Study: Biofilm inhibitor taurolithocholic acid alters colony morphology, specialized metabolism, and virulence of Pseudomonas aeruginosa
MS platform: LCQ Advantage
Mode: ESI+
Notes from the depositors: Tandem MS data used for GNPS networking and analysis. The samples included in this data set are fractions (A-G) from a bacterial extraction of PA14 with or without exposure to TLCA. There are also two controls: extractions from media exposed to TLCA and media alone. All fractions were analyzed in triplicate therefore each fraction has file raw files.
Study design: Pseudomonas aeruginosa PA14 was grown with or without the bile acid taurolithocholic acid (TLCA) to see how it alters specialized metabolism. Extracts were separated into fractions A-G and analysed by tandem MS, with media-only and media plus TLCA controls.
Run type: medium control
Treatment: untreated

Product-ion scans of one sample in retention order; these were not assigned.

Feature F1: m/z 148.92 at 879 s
148.80	100
116.63	6
132.96	4
134.62	4
130.70	3
92.55	2
72.59	2
85.92	1
104.95	1
117.64	1

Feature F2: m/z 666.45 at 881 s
621.43	100
539.51	94
459.32	50
579.38	41
652.72	30
666.60	30
542.42	29
636.23	16

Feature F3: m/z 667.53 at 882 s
259.93	100
554.74	95
627.46	83
492.59	76
530.06	32
541.26	28
658.91	17

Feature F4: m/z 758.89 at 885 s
298.47	100
502.71	80
428.73	44
503.72	22
358.55	18
299.44	16
280.89	13
740.58	10
429.71	6
284.77	6
354.77	5
266.65	5
357.91	4
414.80	4

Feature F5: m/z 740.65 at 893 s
722.83	100
511.97	92
609.92	88
371.81	43
711.94	39
623.52	38
402.43	27
725.95	13

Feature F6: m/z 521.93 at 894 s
409.67	100
395.59	52
521.86	24
351.14	12
333.43	8
297.52	7
408.89	5
301.45	3
394.80	3
377.54	3
390.75	2

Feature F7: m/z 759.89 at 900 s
503.74	100
298.59	91
428.77	58
299.47	57
502.73	53
504.66	44
429.78	39
430.78	27
300.52	25
358.38	21
741.60	20
297.84	20
359.55	13
280.80	12

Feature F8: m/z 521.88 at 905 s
409.62	100
395.54	53
297.52	11
521.77	10
351.05	9
333.67	6
381.26	4
505.45	3
239.23	3
221.64	3
449.96	3

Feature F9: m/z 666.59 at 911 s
637.47	100
509.57	70
620.97	51
651.26	29

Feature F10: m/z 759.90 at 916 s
298.51	100
503.73	74
299.47	51
502.74	51
428.78	37
429.71	32
504.76	24
300.55	19
358.51	19
280.85	15
741.76	13
359.65	9
282.73	8
281.80	8

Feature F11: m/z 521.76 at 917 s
409.62	100
395.59	63
351.12	14
333.66	6
522.04	6
297.52	5
350.04	4
394.63	4
408.76	4
381.56	3
221.73	2

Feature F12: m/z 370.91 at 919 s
354.78	100
370.72	10
347.83	10
356.29	8
336.47	5
353.63	3
324.61	3
254.76	2
290.77	2
301.51	2
297.66	2

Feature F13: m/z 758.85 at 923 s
502.72	100
298.47	95
428.82	58
503.70	28
299.52	18
429.83	14
358.39	13
280.91	9
266.61	8
740.74	8
354.76	7
282.51	7
359.49	5
414.81	5

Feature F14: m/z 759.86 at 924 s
503.77	100
298.56	82
502.75	62
429.76	39
428.78	36
299.51	33
504.75	21
741.68	18
280.92	16
297.87	14
300.46	13
430.78	12
358.45	12
359.54	10

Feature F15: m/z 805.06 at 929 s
413.99	100
412.91	69
693.06	5
786.58	4
689.18	4
713.23	3
761.24	3
785.42	3
772.86	3
771.78	2

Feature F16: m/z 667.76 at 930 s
444.76	100
411.27	39
607.64	20

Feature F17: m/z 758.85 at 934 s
298.45	100
502.71	80
428.72	32
503.65	20
358.45	16
280.87	16
299.48	15
429.75	9
740.62	8
266.71	7
282.39	6
758.68	5
354.84	5
359.40	4

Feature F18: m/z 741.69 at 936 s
696.42	100
654.42	78
536.77	64
722.77	57
577.06	47
724.17	44
725.41	37
733.61	33
581.77	21
259.63	20
697.84	17
673.93	16
569.23	10

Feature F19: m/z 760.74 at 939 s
504.72	100
298.46	83
430.72	42
503.74	41
502.66	34
300.50	32
428.87	27
299.61	23
742.45	15
358.37	13
280.89	13
505.64	12
282.00	10
759.16	10

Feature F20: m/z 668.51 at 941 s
640.17	100
486.88	90
410.84	77
598.54	62
577.94	61
489.17	57
636.20	56
634.65	50
523.62	47

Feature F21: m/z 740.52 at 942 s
725.02	100
638.35	59
516.87	57
644.02	25
740.68	21
705.91	20
704.63	10

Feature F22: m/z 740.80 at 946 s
519.50	100
524.04	86
740.87	52
467.09	27
619.45	24
724.29	18
684.03	14
709.33	10

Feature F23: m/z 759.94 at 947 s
298.43	100
503.72	59
429.73	32
299.49	28
504.70	26
502.74	25
428.74	20
741.59	16
430.76	15
358.39	14
300.53	13
280.89	12
359.36	10
360.53	9

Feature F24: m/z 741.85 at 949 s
677.97	100
741.88	91
667.06	88
525.00	80
624.71	65
690.58	26
512.86	23
633.62	18
350.66	14

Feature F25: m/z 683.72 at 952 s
428.72	100
358.37	39
354.75	12
444.62	5
284.60	4
683.82	3
298.48	2

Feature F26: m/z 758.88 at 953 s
298.48	100
502.64	79
428.78	44
280.95	21
299.45	18
503.78	16
359.49	9
358.54	9
282.45	8
429.83	7
354.69	5
414.73	5
444.70	4
284.67	4

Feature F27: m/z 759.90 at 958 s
503.71	100
298.47	89
502.70	44
299.56	41
429.74	29
504.71	25
430.65	23
428.82	20
741.64	18
359.50	17
300.48	15
358.36	14
280.87	12
360.39	9

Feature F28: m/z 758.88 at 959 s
502.73	100
298.53	67
428.72	53
358.66	17
299.48	17
503.78	16
280.86	16
429.77	10
740.60	8
266.78	8
357.85	6
297.13	6
354.71	5
757.05	4

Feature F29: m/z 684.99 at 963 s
428.73	100
429.73	82
359.46	20
358.54	15
684.92	12
354.86	12
298.47	5
284.69	5
355.85	4
444.67	4
285.55	3
668.07	3
572.38	3
460.60	3

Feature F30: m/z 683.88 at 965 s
428.73	100
358.44	23
354.73	11
683.83	9
284.62	2
444.72	2
